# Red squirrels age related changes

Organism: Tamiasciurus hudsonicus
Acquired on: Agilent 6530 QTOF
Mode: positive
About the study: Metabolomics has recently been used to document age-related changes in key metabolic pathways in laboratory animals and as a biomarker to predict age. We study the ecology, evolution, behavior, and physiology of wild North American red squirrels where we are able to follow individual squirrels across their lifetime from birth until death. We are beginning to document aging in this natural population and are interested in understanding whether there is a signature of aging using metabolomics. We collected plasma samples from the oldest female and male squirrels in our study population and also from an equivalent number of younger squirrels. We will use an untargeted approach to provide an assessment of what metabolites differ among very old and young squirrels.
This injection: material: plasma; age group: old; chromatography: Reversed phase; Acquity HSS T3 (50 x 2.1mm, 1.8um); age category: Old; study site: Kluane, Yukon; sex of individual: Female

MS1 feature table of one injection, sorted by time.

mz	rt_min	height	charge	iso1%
880.564	23.64	6.8e3	-	-
406.759	23.64	5.9e3	2	55
367.335	23.64	5.6e3	1	33
760.556	23.64	5.3e3	1	50
808.571	23.65	1.9e4	1	52
876.571	23.65	8.8e3	1	59
655.489	23.65	6.6e3	1	48
872.585	23.65	5.9e3	-	-
433.279	23.65	3.9e3	-	-
432.772	23.66	7.1e3	-	-
651.458	23.66	5.4e3	-	-
697.525	23.66	1.0e4	1	49
705.553	23.66	7.8e3	1	43
441.275	23.66	7.0e3	-	-
631.488	23.66	6.2e3	1	43
357.247	23.67	4.5e3	2	39
819.555	23.68	1.6e4	-	-
669.470	23.68	1.3e4	1	46
400.793	23.68	1.2e4	2	47
841.046	23.68	4.3e3	-	-
813.576	23.68	4.2e3	-	-
832.598	23.70	2.0e4	1	53
854.586	23.70	1.2e4	1	59
882.554	23.70	3.9e3	-	-
630.447	23.71	1.4e4	-	-
555.371	23.71	5.4e3	-	-
323.710	23.71	4.1e3	-	-
353.148	23.72	5.2e3	-	-
506.361	23.72	2.3e4	-	-
828.603	23.73	2.6e4	1	48
890.560	23.73	5.6e3	-	-
902.519	23.73	4.2e3	1	68
850.589	23.74	1.8e4	1	52
784.556	23.75	2.4e4	1	49
806.547	23.75	1.5e4	1	48
870.586	23.75	6.2e3	-	-
433.777	23.75	4.3e3	2	49
723.543	23.76	2.6e4	1	43
863.566	23.76	7.8e3	-	-
370.257	23.77	9.9e3	2	49
431.767	23.77	9.0e3	2	52
379.244	23.77	4.7e3	2	44
778.542	23.77	6.1e3	1	65
832.051	23.77	5.3e3	-	-
770.040	23.77	5.2e3	2	108
820.052	23.78	1.4e4	1	29
497.364	23.78	1.0e4	1	29
641.408	23.78	8.4e3	1	39
507.364	23.78	7.4e3	1	21
351.147	23.79	1.2e4	1	21
927.532	23.79	8.3e3	1	66
428.756	23.79	5.6e3	2	52
758.540	23.79	5.5e3	-	-
829.039	23.79	5.4e3	1	62
385.347	23.81	1.3e4	1	27
743.566	23.81	8.1e3	1	59
884.567	23.81	4.7e3	1	62
625.413	23.82	6.3e3	1	37
140.995	23.82	1.2e4	-	-
631.491	23.82	6.2e3	1	47
880.541	23.82	4.8e3	-	-
830.608	23.83	9.5e3	1	52
101.965	23.83	6.0e3	-	-
673.502	23.83	5.7e3	1	43
116.986	23.83	4.8e3	-	-
977.667	23.83	3.9e3	1	71
84.960	23.84	2.4e4	-	-
880.740	23.84	7.5e3	1	38
182.968	23.84	5.6e3	-	-
174.958	23.84	5.3e3	-	-
145.954	23.85	1.8e4	-	-
99.969	23.85	1.4e4	-	-
788.597	23.85	1.3e4	1	56
141.960	23.85	1.0e4	-	-
810.584	23.86	1.5e4	1	57
364.257	23.87	1.7e4	2	43
159.983	23.87	4.8e3	-	-
878.578	23.87	4.2e3	-	-
773.535	23.87	4.0e3	-	-
719.569	23.87	1.7e4	1	43
186.981	23.87	1.5e4	1	13
836.577	23.87	8.7e3	1	65
741.550	23.87	6.4e3	-	-
645.468	23.87	5.8e3	1	43
142.990	23.87	5.4e3	-	-
481.368	23.87	5.2e3	-	-
433.277	23.87	3.9e3	-	-
901.725	23.88	2.5e4	1	62
879.737	23.88	1.2e4	-	-
127.957	23.88	7.7e3	-	-
877.719	23.88	7.6e3	1	67
173.962	23.88	6.7e3	-	-
369.352	23.88	5.2e3	-	-
896.761	23.88	4.3e3	-	-
981.696	23.88	4.3e3	1	70
923.760	23.88	4.0e3	-	-
657.507	23.89	1.2e4	1	46
675.516	23.89	4.4e3	-	-
917.714	23.89	4.3e3	-	-
676.524	23.89	3.8e3	1	68
727.569	23.90	5.9e3	1	66
813.594	23.90	4.0e3	-	-
592.462	23.91	2.3e4	1	40
293.179	23.91	2.2e4	2	32
620.492	23.91	1.6e4	1	42
585.360	23.91	1.3e4	1	34
649.331	23.91	9.1e3	1	41
566.876	23.91	7.9e3	-	-
322.679	23.91	7.2e3	2	38
313.691	23.91	5.2e3	2	40
631.357	23.91	5.1e3	1	44
74.097	23.91	5.1e3	-	-
839.571	23.92	2.4e4	2	95
849.058	23.92	1.6e4	1	68
578.451	23.92	9.7e3	-	-
575.362	23.92	6.9e3	2	64
848.060	23.92	4.9e3	-	-
434.143	23.92	4.6e3	1	41
688.333	23.92	4.6e3	1	57
379.216	23.92	3.9e3	-	-
979.167	23.92	3.9e3	2	160
832.074	23.92	2.5e4	2	102
814.594	23.93	1.3e4	-	-
834.582	23.93	7.6e3	-	-
419.353	23.93	6.0e3	1	31
672.337	23.94	8.1e3	1	54
664.525	23.94	5.8e3	1	43
963.168	23.94	5.5e3	2	132
562.447	23.94	4.1e3	1	42
576.466	23.95	2.6e4	1	37
604.498	23.95	2.5e4	1	39
916.534	23.95	4.7e3	1	61
558.378	23.96	1.2e4	2	69
626.332	23.96	5.0e3	-	-
567.867	23.96	4.2e3	1	55
562.452	23.96	4.1e3	1	43
983.731	23.97	1.6e4	1	65
550.386	23.97	1.5e4	2	55
314.683	23.97	6.6e3	2	53
431.353	23.97	4.0e3	-	-
742.540	23.97	9.8e3	1	46
633.336	23.97	9.8e3	1	39
615.363	23.97	7.2e3	1	43
752.526	23.97	4.5e3	1	50
631.347	23.97	4.0e3	1	50
671.490	23.98	1.6e4	1	44
784.577	23.98	5.6e3	1	54
453.337	23.98	3.8e3	-	-
715.575	23.99	1.4e4	1	40
786.598	24.00	1.4e4	1	49
831.603	24.00	5.2e3	-	-
116.986	24.00	4.7e3	-	-
673.500	24.01	6.6e3	1	43
182.969	24.01	5.2e3	-	-
142.990	24.01	5.1e3	-	-
838.581	24.01	5.0e3	-	-
84.960	24.02	2.3e4	-	-
409.755	24.02	1.8e4	2	53
99.969	24.02	1.4e4	-	-
186.981	24.02	1.4e4	-	-
901.726	24.02	1.2e4	1	65
655.491	24.02	8.4e3	1	47
879.737	24.02	6.2e3	1	58
101.965	24.02	5.9e3	-	-
809.584	24.02	5.9e3	-	-
864.561	24.02	5.0e3	1	59
159.982	24.02	4.9e3	-	-
174.958	24.02	4.6e3	-	-
923.758	24.02	4.4e3	1	56
872.577	24.02	4.1e3	-	-
853.602	24.02	4.0e3	-	-
145.955	24.02	1.5e4	1	10
850.595	24.02	1.2e4	1	49
127.958	24.02	8.0e3	-	-
629.476	24.02	6.3e3	1	43
369.352	24.02	4.7e3	-	-
877.715	24.02	4.0e3	1	77
849.588	24.03	1.0e4	-	-
420.775	24.03	9.9e3	2	54
169.984	24.03	5.1e3	-	-
506.363	24.03	3.9e3	-	-
790.544	24.04	4.1e3	-	-
476.316	24.05	1.3e4	1	24
589.247	24.05	7.8e3	1	39
775.531	24.05	7.0e3	2	90
691.573	24.05	4.6e3	1	41
477.317	24.05	3.8e3	-	-
337.168	24.06	6.0e3	-	-
787.567	24.06	5.8e3	-	-
406.743	24.06	4.5e3	2	49
749.037	24.07	1.1e4	2	97
752.044	24.07	4.8e3	2	114
776.577	24.08	6.4e3	-	-
381.251	24.10	6.6e3	2	44
731.532	24.11	1.0e4	2	92
798.512	24.11	9.6e3	1	62
733.029	24.11	4.9e3	1	37
400.765	24.12	1.6e4	2	50
380.252	24.12	1.4e4	2	47
728.551	24.12	6.2e3	-	-
397.264	24.12	3.8e3	-	-
401.764	24.12	8.1e3	2	51
787.540	24.12	5.7e3	1	65
379.252	24.12	4.3e3	2	45
805.524	24.12	4.0e3	-	-
846.561	24.13	1.6e4	1	53
831.572	24.13	7.1e3	-	-
852.560	24.13	5.9e3	1	60
783.547	24.14	6.0e3	-	-
553.393	24.15	5.7e3	1	34
848.579	24.16	2.1e4	1	48
768.555	24.16	2.0e4	1	53
827.601	24.16	1.3e4	-	-
655.493	24.16	1.2e4	1	47
790.540	24.16	1.0e4	-	-
800.567	24.16	6.0e3	-	-
740.558	24.16	5.6e3	1	65
901.727	24.16	5.4e3	1	70
822.562	24.16	4.2e3	-	-
671.575	24.16	3.9e3	-	-
774.045	24.16	3.8e3	2	127
706.555	24.17	8.6e3	-	-
174.958	24.17	4.1e3	-	-
422.763	24.17	2.1e4	2	50
391.756	24.17	5.6e3	2	50
583.402	24.17	4.5e3	1	36
762.542	24.17	4.0e3	1	54
766.538	24.18	2.6e4	1	46
615.264	24.18	7.0e3	-	-
814.040	24.19	4.5e3	1	43
716.560	24.19	4.1e3	1	63
502.330	24.21	1.1e4	1	34
797.525	24.21	5.0e3	2	85
802.040	24.22	1.2e4	1	30
788.538	24.22	1.1e4	2	85
420.252	24.22	4.6e3	-	-
418.749	24.22	3.9e3	2	71
337.167	24.22	7.4e3	-	-
810.536	24.22	6.7e3	2	90
406.740	24.22	5.0e3	2	52
397.754	24.23	1.5e4	2	52
740.531	24.23	7.6e3	1	49
285.133	24.23	5.1e3	-	-
419.749	24.24	9.4e3	-	-
791.541	24.24	6.1e3	2	82
420.750	24.24	4.6e3	-	-
775.046	24.24	4.1e3	-	-
384.272	24.25	9.5e3	2	50
762.531	24.25	4.1e3	-	-
393.260	24.25	3.8e3	-	-
751.572	24.26	2.6e4	1	49
829.578	24.27	8.4e3	-	-
810.553	24.27	4.5e3	-	-
367.336	24.27	4.3e3	-	-
182.969	24.27	5.1e3	-	-
872.556	24.27	3.9e3	-	-
822.544	24.27	3.8e3	-	-
901.723	24.28	5.7e3	1	65
174.957	24.28	4.8e3	-	-
749.611	24.28	4.6e3	-	-
852.599	24.28	3.8e3	1	71
84.960	24.29	2.3e4	-	-
140.995	24.29	1.2e4	-	-
385.754	24.29	1.2e4	2	43
141.959	24.29	1.0e4	-	-
794.565	24.29	8.3e3	1	60
850.591	24.29	7.8e3	-	-
173.961	24.29	6.0e3	-	-
369.351	24.29	5.3e3	1	33
671.573	24.29	4.5e3	1	54
116.986	24.30	4.7e3	-	-
142.990	24.30	4.5e3	-	-
167.009	24.30	3.8e3	-	-
800.547	24.31	5.0e3	-	-
381.257	24.31	4.3e3	2	49
792.551	24.32	1.3e4	1	52
824.570	24.32	5.7e3	-	-
401.770	24.32	4.1e3	-	-
372.272	24.32	1.9e4	2	42
775.552	24.34	3.9e3	-	-
422.762	24.35	1.9e4	2	60
813.545	24.35	5.4e3	2	72
854.570	24.36	8.3e3	1	65
832.585	24.37	2.0e4	1	54
378.273	24.37	1.2e4	2	43
816.566	24.37	6.1e3	1	77
764.534	24.37	5.1e3	1	51
830.564	24.37	2.2e4	1	47
423.768	24.37	5.0e3	2	45
795.569	24.37	3.9e3	-	-
814.551	24.38	3.9e3	1	62
591.263	24.39	7.0e3	1	40
478.330	24.40	1.4e4	1	29
811.030	24.40	8.0e3	1	52
361.169	24.40	6.9e3	1	25
801.542	24.41	1.8e4	2	101
789.545	24.42	8.6e3	2	108
720.557	24.42	4.9e3	1	50
798.535	24.42	4.7e3	2	114
716.524	24.50	4.5e3	-	-
777.542	24.51	2.1e4	2	104
787.031	24.51	7.7e3	2	97
478.331	24.52	1.5e4	1	26
770.570	24.52	1.3e4	1	51
407.749	24.52	7.1e3	2	49
406.749	24.52	4.5e3	2	53
792.585	24.52	1.6e4	1	54
804.556	24.52	1.4e4	1	81
420.258	24.52	4.1e3	1	29
184.985	24.53	1.7e4	1	6
168.982	24.53	1.4e4	1	18
802.549	24.53	1.1e4	2	106
145.955	24.53	8.1e3	-	-
743.604	24.53	7.7e3	-	-
140.995	24.53	6.2e3	-	-
806.057	24.53	5.7e3	-	-
812.038	24.53	5.1e3	-	-
423.769	24.54	2.3e4	2	55
828.053	24.54	5.6e3	2	83
127.957	24.54	4.0e3	-	-
814.564	24.54	3.8e3	-	-
811.584	24.55	1.6e4	-	-
768.575	24.56	1.1e4	-	-
815.558	24.56	9.3e3	2	83
772.583	24.56	9.0e3	1	54
766.545	24.56	6.2e3	1	53
791.047	24.56	4.8e3	-	-
746.570	24.57	2.2e4	1	49
824.548	24.57	4.4e3	2	108
812.546	24.62	1.1e4	2	72
803.557	24.62	2.0e4	2	102
742.547	24.62	1.6e4	1	49
420.757	24.62	6.1e3	2	52
617.277	24.62	5.6e3	1	56
805.059	24.62	5.4e3	-	-
811.565	24.62	3.8e3	-	-
504.346	24.63	1.4e4	1	31
337.168	24.63	9.1e3	-	-
412.771	24.63	5.7e3	2	31
764.531	24.63	3.8e3	1	43
617.282	24.64	6.5e3	1	48
419.756	24.64	4.0e3	-	-
143.959	24.65	2.0e4	1	6
385.281	24.65	1.1e4	2	47
777.066	24.65	8.0e3	2	89
99.969	24.65	7.1e3	-	-
186.981	24.65	6.6e3	-	-
141.959	24.65	6.2e3	-	-
127.957	24.65	3.8e3	-	-
84.960	24.66	1.3e4	-	-
821.586	24.68	6.7e3	-	-
826.552	24.68	3.8e3	-	-
718.575	24.69	8.8e3	1	52
780.074	24.69	4.4e3	1	75
822.574	24.70	5.9e3	1	59
780.558	24.71	2.5e4	1	50
788.566	24.71	2.2e4	1	48
805.560	24.71	4.8e3	-	-
740.556	24.71	4.1e3	1	47
856.584	24.72	2.6e4	1	55
669.559	24.72	2.0e4	1	52
671.572	24.72	1.3e4	1	45
901.725	24.72	6.9e3	1	65
800.584	24.72	5.0e3	-	-
819.052	24.72	5.8e3	-	-
793.586	24.73	8.1e3	-	-
591.265	24.73	7.1e3	-	-
816.582	24.73	5.9e3	1	60
963.689	24.73	5.6e3	1	62
814.573	24.73	4.8e3	-	-
724.527	24.73	3.8e3	1	50
417.770	24.75	5.4e3	2	49
764.555	24.75	4.3e3	1	54
742.574	24.76	1.4e4	1	47
386.762	24.77	5.0e3	2	49
140.995	24.77	7.5e3	-	-
605.281	24.77	5.9e3	1	40
406.271	24.78	1.1e4	2	39
99.969	24.78	8.6e3	-	-
492.346	24.78	7.3e3	1	26
337.167	24.78	5.2e3	-	-
173.961	24.78	3.9e3	-	-
405.769	24.79	2.5e4	2	50
424.778	24.79	9.4e3	2	57
791.562	24.79	7.1e3	2	83
813.593	24.79	6.4e3	-	-
127.958	24.79	5.0e3	-	-
84.960	24.80	1.6e4	-	-
798.056	24.81	7.1e3	-	-
800.563	24.81	6.3e3	2	85
804.057	24.82	7.8e3	-	-
184.986	24.83	2.2e4	-	-
168.982	24.83	1.7e4	-	-
420.756	24.83	8.6e3	2	57
619.296	24.83	5.0e3	1	40
506.361	24.83	5.0e3	1	30
816.570	24.83	4.7e3	2	84
421.756	24.83	4.4e3	2	46
790.572	24.84	1.9e4	1	69
145.955	24.84	9.7e3	-	-
